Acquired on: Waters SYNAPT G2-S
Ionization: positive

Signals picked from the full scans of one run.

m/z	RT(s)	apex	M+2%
429.283	1121	3.0e2	-
490.407	1122	5.4e2	-
633.392	1122	5.1e2	-
397.299	1122	4.9e2	-
407.218	1122	4.4e2	-
464.250	1122	3.3e2	-
406.771	1122	3.2e2	-
619.373	1122	3.3e2	-
589.385	1122	3.1e2	-
544.378	1123	4.0e2	-
559.388	1123	3.3e2	-
344.801	1124	3.3e2	-
345.309	1125	3.5e2	-
144.102	1125	3.4e2	-
344.891	1125	5.7e2	-
344.935	1125	3.7e2	-
345.046	1125	3.4e2	-
345.029	1126	4.9e2	-
747.511	1126	4.6e2	-
552.384	1126	3.3e2	-
789.513	1126	5.6e2	-
344.943	1126	4.6e2	-
747.503	1126	3.4e2	-
344.916	1126	4.4e2	-
534.891	1126	4.2e2	-
344.848	1126	3.6e2	-
344.810	1126	3.6e2	-
710.536	1126	3.0e2	-
744.505	1126	5.1e2	-
335.279	1126	4.0e2	-
344.905	1126	3.8e2	-
344.930	1126	3.6e2	-
528.873	1126	3.2e2	-
383.174	1126	3.0e2	-
345.256	1127	3.4e2	-
373.759	1127	3.3e2	-
344.979	1127	4.2e2	-
344.990	1127	3.3e2	-
945.641	1127	3.2e2	-
591.380	1127	3.1e2	-
